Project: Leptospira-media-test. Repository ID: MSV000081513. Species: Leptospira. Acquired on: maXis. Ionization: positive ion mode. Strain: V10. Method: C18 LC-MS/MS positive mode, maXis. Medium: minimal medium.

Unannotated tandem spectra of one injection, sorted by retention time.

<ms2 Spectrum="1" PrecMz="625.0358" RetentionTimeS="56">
<mz>622.0292 623.0322 540.0070 477.9914 558.0166 475.9940 393.9716 455.9889 415.9742 541.0078 413.9777 331.9553</mz>
<intensity>1000 182 105 40 34 22 21 19 16 15 13 10</intensity>
</ms2>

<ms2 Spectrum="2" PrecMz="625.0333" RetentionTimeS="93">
<mz>622.0292 623.0320 540.0079 477.9906 558.0183 393.9708 475.9955 455.9890 541.0117 413.9781 415.9741</mz>
<intensity>1000 173 103 33 31 18 18 18 14 14 11</intensity>
</ms2>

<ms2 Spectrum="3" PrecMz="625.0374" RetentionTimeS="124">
<mz>622.0289 623.0323 540.0067 558.0174 477.9906 475.9961 393.9725 455.9902 413.9784 415.9740 541.0117 331.9556</mz>
<intensity>1000 180 110 44 41 26 23 20 18 17 15 14</intensity>
</ms2>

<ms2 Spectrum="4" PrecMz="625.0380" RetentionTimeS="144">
<mz>622.0287 623.0313 540.0059 477.9904 558.0174 475.9948 393.9728 455.9903 541.0095 415.9742 413.9778 331.9553</mz>
<intensity>1000 181 102 38 34 22 20 17 16 13 13 11</intensity>
</ms2>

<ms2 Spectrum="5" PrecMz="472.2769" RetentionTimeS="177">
<mz>111.0408 455.2597 155.0690 133.0853 261.1338 99.0424 89.0556 199.1008 87.0435 151.0977</mz>
<intensity>1000 930 904 603 563 424 415 375 363 345</intensity>
</ms2>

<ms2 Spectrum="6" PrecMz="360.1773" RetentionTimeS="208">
<mz>360.1850</mz>
<intensity>1000</intensity>
</ms2>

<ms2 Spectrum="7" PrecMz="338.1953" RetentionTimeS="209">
<mz>251.0784 233.0696 315.1572 277.0989 174.0769 207.0559 183.0764 331.2196 321.1223 196.0871 133.0878 293.1468</mz>
<intensity>1000 851 728 579 531 496 448 431 372 352 324 290</intensity>
</ms2>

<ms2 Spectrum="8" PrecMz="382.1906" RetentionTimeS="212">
<mz>382.1902 347.1687 375.1968 379.6876 349.1875 313.2039 207.0544 277.0970 305.1672 331.1711 331.2173 332.2094</mz>
<intensity>1000 163 139 137 130 107 93 81 79 75 68 64</intensity>
</ms2>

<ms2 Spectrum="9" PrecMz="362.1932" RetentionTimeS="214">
<mz>362.1915 133.0885 360.1959 277.1017 149.0246</mz>
<intensity>1000 325 308 297 290</intensity>
</ms2>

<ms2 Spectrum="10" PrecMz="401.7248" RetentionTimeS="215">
<mz>89.0579 393.2111 347.1736 305.1621 379.1795 277.0944 391.1987 303.1400 375.1989 99.0403 379.6807 133.0854 260.1086 87.0394</mz>
<intensity>1000 980 884 668 664 600 552 542 532 420 417 403 403 386</intensity>
</ms2>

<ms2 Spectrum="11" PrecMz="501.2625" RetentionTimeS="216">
<mz>501.2619 498.2521 498.7558 349.1821 305.1599 393.2106 133.0866 499.2557 476.2392 437.2430 217.1046 251.0822 155.0682 477.2434</mz>
<intensity>1000 542 457 145 114 111 105 99 90 84 65 53 47 47</intensity>
</ms2>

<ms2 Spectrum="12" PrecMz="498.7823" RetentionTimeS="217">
<mz>133.0827 349.1842 261.1304 393.2118 476.2435 437.2373 305.1610 277.0943 89.0575 476.7477 217.1014 155.0695 137.0590 306.1665</mz>
<intensity>1000 818 542 535 467 377 354 345 324 313 257 237 211 200</intensity>
</ms2>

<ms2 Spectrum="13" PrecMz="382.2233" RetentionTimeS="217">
<mz>133.0836 207.0560 89.0577 359.1798 277.0981 331.2170 251.0828 233.0713 240.1111 181.0350 331.1722</mz>
<intensity>1000 968 898 848 779 668 571 535 521 410 355</intensity>
</ms2>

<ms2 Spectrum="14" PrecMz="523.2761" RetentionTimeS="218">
<mz>523.2740 520.2656 520.7651 521.2683 133.0851 393.2115 89.0576 521.7689 437.2363 261.1288 155.0660 349.1830 498.7534 498.2553</mz>
<intensity>1000 562 303 223 97 84 78 53 52 45 42 39 37 36</intensity>
</ms2>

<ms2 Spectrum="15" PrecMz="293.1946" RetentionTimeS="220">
<mz>230.1081 248.1182 212.0979 72.0767 207.0936 189.0792 257.1173 231.1115 175.0636 193.0727 202.1244 193.1238 249.1207 207.1336</mz>
<intensity>1000 919 379 292 203 191 131 110 101 99 94 84 81 80</intensity>
</ms2>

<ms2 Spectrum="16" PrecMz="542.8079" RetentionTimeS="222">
<mz>133.0842 393.2108 349.1839 261.1295 437.2368 305.1569 89.0575 217.1043 177.1132 520.2621 155.0683 481.2634 321.1230 137.0587</mz>
<intensity>1000 548 401 346 340 332 302 287 257 247 191 185 156 153</intensity>
</ms2>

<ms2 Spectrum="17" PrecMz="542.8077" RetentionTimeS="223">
<mz>133.0859 89.0574 230.0722 177.1121 155.0708 111.0426 287.1501 393.2127 285.0660 437.2376 199.0971 243.1248 215.0213 337.1041</mz>
<intensity>1000 823 382 373 251 251 244 230 219 214 189 185 164 154</intensity>
</ms2>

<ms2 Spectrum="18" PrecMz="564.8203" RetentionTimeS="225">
<mz>133.0854 89.0567 437.2399 349.1837 393.2141 261.1324 177.1119 542.2753 481.2643 305.1585 217.1050 243.1237 111.0429 155.0688</mz>
<intensity>1000 754 445 365 345 292 292 288 225 220 203 152 152 146</intensity>
</ms2>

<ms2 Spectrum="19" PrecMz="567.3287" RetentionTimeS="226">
<mz>133.0852 564.2895 89.0570 564.7922 177.1122 155.0690 111.0431 565.2885 199.0960 87.0415 95.0469 437.2336 137.0581 349.1863</mz>
<intensity>1000 701 659 396 292 234 232 223 204 200 167 150 143 130</intensity>
</ms2>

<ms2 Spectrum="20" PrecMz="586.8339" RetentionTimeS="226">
<mz>133.0851 89.0574 393.2117 437.2374 349.1852 177.1124 261.1310 564.2908 481.2632 287.1498 217.1048 305.1572 155.0693 243.1218</mz>
<intensity>1000 848 689 518 498 454 346 343 336 329 293 274 252 231</intensity>
</ms2>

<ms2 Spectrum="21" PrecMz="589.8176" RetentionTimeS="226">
<mz>589.8146 586.8043 586.3049 587.3075 133.0845 393.2108 437.2366 89.0569 481.2632 261.1321 587.8068 305.1579 349.1859 177.1100</mz>
<intensity>1000 375 246 144 127 99 94 72 71 67 65 64 61 48</intensity>
</ms2>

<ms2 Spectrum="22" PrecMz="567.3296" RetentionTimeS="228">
<mz>133.0848 89.0567 564.2860 564.7919 177.1111 155.0697 87.0418 111.0417 199.0976 565.2906 243.1254 131.0688 195.1241 331.1721</mz>
<intensity>1000 725 322 263 253 222 194 165 160 155 146 135 127 109</intensity>
</ms2>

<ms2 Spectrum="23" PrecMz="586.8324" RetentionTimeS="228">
<mz>133.0859 89.0574 177.1116 437.2394 393.2128 481.2639 305.1580 111.0420 155.0701 349.1827 564.2930 261.1322 87.0413 217.1032</mz>
<intensity>1000 553 313 279 264 239 214 212 208 201 163 160 140 138</intensity>
</ms2>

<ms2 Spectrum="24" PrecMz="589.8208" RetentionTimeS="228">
<mz>589.8140 133.0850 586.8026 89.0574 586.3049 177.1122 587.3070 393.2120 155.0701 349.1801 481.2663 87.0429 111.0426 261.1314</mz>
<intensity>1000 416 344 342 198 182 165 142 119 110 109 90 89 86</intensity>
</ms2>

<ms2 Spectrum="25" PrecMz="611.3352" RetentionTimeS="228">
<mz>608.3171 608.8163 609.3170 133.0855 437.2378 89.0576 393.2083 349.1840 177.1123 481.2630 261.1335 609.8176 305.1580 586.3013</mz>
<intensity>1000 608 307 297 183 178 129 104 92 91 88 84 82 66</intensity>
</ms2>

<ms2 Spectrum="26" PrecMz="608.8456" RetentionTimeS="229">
<mz>133.0849 89.0575 393.2126 437.2380 177.1125 305.1595 261.1342 481.2632 155.0701 349.1859 217.1052 243.1234 586.3041 239.1494</mz>
<intensity>1000 866 542 507 439 401 399 323 320 296 281 252 206 194</intensity>
</ms2>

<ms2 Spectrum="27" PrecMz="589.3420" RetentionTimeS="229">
<mz>133.0856 89.0574 586.3060 177.1113 111.0432 586.8032 437.2354 287.1499 587.3013 155.0689 137.0578 305.1594 87.0424 113.0569</mz>
<intensity>1000 776 408 365 205 203 162 154 152 147 138 116 113 112</intensity>
</ms2>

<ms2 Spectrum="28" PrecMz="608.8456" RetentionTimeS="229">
<mz>133.0847 437.2355 89.0566 349.1856 261.1330 305.1585 393.2111 177.1115 481.2650 287.1516 217.1057 111.0409 155.0700 438.2419</mz>
<intensity>1000 473 429 357 343 332 309 277 262 192 179 169 153 129</intensity>
</ms2>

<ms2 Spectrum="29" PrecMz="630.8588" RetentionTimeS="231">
<mz>133.0853 89.0577 437.2375 393.2110 177.1121 349.1844 481.2615 261.1324 305.1606 525.2901 111.0426 331.1783 87.0406 243.1245</mz>
<intensity>1000 654 508 418 394 352 350 292 292 167 154 154 153 131</intensity>
</ms2>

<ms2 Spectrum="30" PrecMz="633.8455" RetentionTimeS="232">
<mz>633.8393 630.8313 630.3291 133.0849 631.3329 437.2375 393.2121 481.2633 89.0578 349.1847 305.1576 525.2883 631.8315 177.1111</mz>
<intensity>1000 366 357 159 156 109 99 88 83 74 60 51 45 45</intensity>
</ms2>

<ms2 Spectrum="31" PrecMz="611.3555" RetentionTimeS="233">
<mz>133.0848 89.0573 608.3193 608.8179 87.0414 111.0441 333.0659 177.1101 609.3212 393.2121 195.1227 349.1797 155.0690 385.0443</mz>
<intensity>1000 359 261 237 137 120 116 115 108 106 89 86 84 83</intensity>
</ms2>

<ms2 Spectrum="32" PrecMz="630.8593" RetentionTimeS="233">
<mz>133.0853 89.0569 177.1124 437.2369 155.0701 87.0420 393.2107 481.2643 239.1518 331.1745 111.0425 137.0589 349.1851 243.1214</mz>
<intensity>1000 500 307 149 134 125 110 110 107 106 100 96 87 85</intensity>
</ms2>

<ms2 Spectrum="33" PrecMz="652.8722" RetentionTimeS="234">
<mz>133.0848 89.0570 393.2111 481.2629 437.2381 177.1129 349.1853 261.1337 305.1598 525.2867 287.1486 217.1060 438.2401 331.1754</mz>
<intensity>1000 444 370 367 338 311 287 240 230 203 169 140 124 119</intensity>
</ms2>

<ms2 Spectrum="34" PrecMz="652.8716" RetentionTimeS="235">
<mz>133.0849 89.0572 177.1117 437.2384 481.2590 393.2100 155.0699 525.2856 349.1833 261.1335 111.0436 217.1062 331.1780 305.1614</mz>
<intensity>1000 663 422 329 280 210 195 190 169 142 130 120 120 119</intensity>
</ms2>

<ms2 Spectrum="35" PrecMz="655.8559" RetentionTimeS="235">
<mz>655.8525 133.0846 89.0570 652.3380 652.8443 177.1121 653.3419 437.2382 393.2121 87.0421 525.2911 481.2668 134.0890 331.1786</mz>
<intensity>1000 516 354 261 238 203 106 106 96 90 82 77 71 66</intensity>
</ms2>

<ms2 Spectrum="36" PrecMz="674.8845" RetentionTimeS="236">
<mz>133.0854 89.0574 177.1127 437.2375 393.2124 481.2618 349.1858 305.1594 525.2950 261.1316 482.2676 287.1515 87.0425 331.1764</mz>
<intensity>1000 554 420 356 325 316 306 231 216 168 144 128 123 119</intensity>
</ms2>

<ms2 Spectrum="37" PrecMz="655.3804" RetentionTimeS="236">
<mz>133.0847 89.0570 177.1133 652.3409 652.8440 155.0699 87.0416 653.3398 437.2372 287.1515 243.1230 481.2646 111.0428 137.0582</mz>
<intensity>1000 397 383 291 205 176 171 149 139 128 116 111 100 87</intensity>
</ms2>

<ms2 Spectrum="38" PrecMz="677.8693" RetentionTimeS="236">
<mz>677.8655 674.3566 674.8580 133.0841 89.0567 437.2374 675.3581 481.2668 525.2905 177.1135 349.1844 393.2117 305.1576 261.1329</mz>
<intensity>1000 351 329 261 169 128 114 102 99 86 86 73 73 57</intensity>
</ms2>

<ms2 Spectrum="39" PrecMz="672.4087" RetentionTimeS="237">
<mz>133.0851 437.2376 89.0577 177.1127 525.2894 349.1851 481.2653 305.1564 261.1312 287.1450 393.2119 569.3147 217.1065 243.1220</mz>
<intensity>1000 645 527 468 385 324 282 256 230 223 216 210 184 166</intensity>
</ms2>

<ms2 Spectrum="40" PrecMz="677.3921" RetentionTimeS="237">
<mz>133.0853 89.0575 674.3558 177.1127 674.8582 675.3595 481.2656 87.0417 393.2095 111.0419 525.2913 131.0693 437.2421 287.1509</mz>
<intensity>1000 518 487 372 344 230 131 122 117 111 102 102 102 98</intensity>
</ms2>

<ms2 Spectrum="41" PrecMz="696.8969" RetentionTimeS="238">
<mz>133.0848 89.0570 177.1124 481.2617 349.1870 437.2375 393.2115 525.2902 569.3127 287.1501 305.1576 155.0696 261.1322 217.1039</mz>
<intensity>1000 491 412 315 255 255 225 184 147 145 139 119 119 115</intensity>
</ms2>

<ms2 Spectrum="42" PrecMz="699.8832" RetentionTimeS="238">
<mz>699.8796 696.8709 696.3685 133.0851 697.3713 481.2643 437.2368 393.2098 89.0560 305.1590 525.2892 349.1832 177.1128 697.8709</mz>
<intensity>1000 308 245 178 155 122 109 85 83 74 69 64 58 52</intensity>
</ms2>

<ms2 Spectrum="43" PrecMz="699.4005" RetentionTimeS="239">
<mz>133.0843 696.3681 89.0576 696.8700 177.1118 697.3732 525.2905 481.2614 155.0703 393.2112 87.0409 437.2398 349.1835 613.3436</mz>
<intensity>1000 588 515 482 344 253 227 186 171 140 122 120 115 109</intensity>
</ms2>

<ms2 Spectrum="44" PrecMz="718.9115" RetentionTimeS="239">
<mz>133.0851 89.0574 481.2663 177.1121 525.2911 437.2372 393.2094 349.1865 305.1566 375.2013 569.3186 287.1501 283.1772 134.0897</mz>
<intensity>1000 366 267 249 237 236 205 172 139 132 126 115 99 96</intensity>
</ms2>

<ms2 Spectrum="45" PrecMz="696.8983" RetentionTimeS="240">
<mz>133.0842 89.0580 177.1107 437.2388 393.2115 481.2694 155.0702 525.2837 283.1761 569.3195 331.1768 87.0414 111.0436 221.1367</mz>
<intensity>1000 371 229 123 122 118 108 106 92 87 85 83 82 80</intensity>
</ms2>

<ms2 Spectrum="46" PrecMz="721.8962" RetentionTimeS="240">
<mz>721.8920 718.3820 718.8820 133.0852 89.0578 481.2654 719.3834 437.2365 393.2120 177.1119 569.3143 525.2899 349.1858 719.8849</mz>
<intensity>1000 278 264 228 153 108 99 97 85 82 79 77 62 52</intensity>
</ms2>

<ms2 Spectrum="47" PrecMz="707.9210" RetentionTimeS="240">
<mz>133.0857 89.0578 177.1121 437.2406 287.1502 393.2102 349.1827 261.1340 481.2613 155.0693 305.1569 283.1765 137.0603 134.0899</mz>
<intensity>1000 406 340 245 198 156 155 140 136 134 131 112 109 107</intensity>
</ms2>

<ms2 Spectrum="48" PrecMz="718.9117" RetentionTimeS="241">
<mz>133.0843 89.0569 177.1115 481.2645 437.2383 569.3120 525.2880 305.1582 87.0420 155.0681 349.1829 287.1497 111.0423 331.1747</mz>
<intensity>1000 543 375 264 200 180 163 160 159 127 125 120 119 118</intensity>
</ms2>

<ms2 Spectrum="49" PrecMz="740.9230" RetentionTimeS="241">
<mz>133.0854 89.0576 177.1109 437.2377 393.2128 481.2657 349.1826 569.3111 305.1588 217.1055 525.2964 261.1337 134.0882 375.2015</mz>
<intensity>1000 436 301 225 187 180 126 107 102 89 88 87 86 82</intensity>
</ms2>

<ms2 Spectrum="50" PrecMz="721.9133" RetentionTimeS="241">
<mz>133.0849 89.0577 718.3798 177.1113 718.8837 719.3820 481.2644 525.2905 331.1745 437.2343 221.1383 393.2051 199.0946 239.1537</mz>
<intensity>1000 521 403 401 351 264 239 223 174 166 134 129 123 111</intensity>
</ms2>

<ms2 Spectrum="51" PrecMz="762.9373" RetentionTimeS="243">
<mz>133.0850 89.0572 177.1108 393.2151 525.2892 569.3163 375.2042 481.2649 349.1855 437.2387 305.1615 327.2076 371.2318 221.1376</mz>
<intensity>1000 376 352 320 244 210 201 192 191 163 153 113 109 106</intensity>
</ms2>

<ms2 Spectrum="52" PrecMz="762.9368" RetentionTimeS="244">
<mz>133.0840 89.0571 177.1147 481.2629 525.2852 349.1892 437.2432 393.2158 613.3428 331.1778 569.3163 87.0401 243.1239 283.1774</mz>
<intensity>1000 470 316 230 219 207 187 130 115 111 110 105 102 94</intensity>
</ms2>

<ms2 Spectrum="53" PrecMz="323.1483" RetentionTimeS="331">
<mz>323.1472 251.1253 98.9817 116.9932</mz>
<intensity>1000 241 221 34</intensity>
</ms2>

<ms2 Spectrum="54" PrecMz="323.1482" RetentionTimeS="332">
<mz>323.1483 251.1268 98.9825 209.1537 116.9895</mz>
<intensity>1000 293 246 132 42</intensity>
</ms2>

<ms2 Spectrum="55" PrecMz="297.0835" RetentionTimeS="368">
<mz>283.0310 267.0013 225.0444 284.0311 281.0515 267.9990 265.0168 285.0280 248.9909 226.0448 268.9987 247.1237 73.0456 227.0302</mz>
<intensity>1000 471 360 332 215 147 143 143 126 120 79 79 73 73</intensity>
</ms2>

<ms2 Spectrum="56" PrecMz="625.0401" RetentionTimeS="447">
<mz>622.0291 623.0323 540.0074 477.9911 558.0165 475.9945 455.9881 393.9722 541.0098 415.9730 413.9771 331.9551</mz>
<intensity>1000 177 107 38 33 21 18 18 17 15 14 10</intensity>
</ms2>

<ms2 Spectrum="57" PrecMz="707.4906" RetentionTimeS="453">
<mz>707.4945 283.2645 291.2225 705.4263 247.2055 133.0905</mz>
<intensity>1000 144 51 42 37 37</intensity>
</ms2>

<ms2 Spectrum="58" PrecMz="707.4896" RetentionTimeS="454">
<mz>707.4883 247.2099 283.2649 133.0872 291.2387</mz>
<intensity>1000 96 86 58 54</intensity>
</ms2>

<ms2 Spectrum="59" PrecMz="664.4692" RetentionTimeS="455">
<mz>664.4681 622.0323 291.2298 89.0590 283.2639</mz>
<intensity>1000 338 152 72 72</intensity>
</ms2>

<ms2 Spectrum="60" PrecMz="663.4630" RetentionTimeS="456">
<mz>663.4641 622.0323 247.2067 133.0864 283.2677</mz>
<intensity>1000 92 56 36 30</intensity>
</ms2>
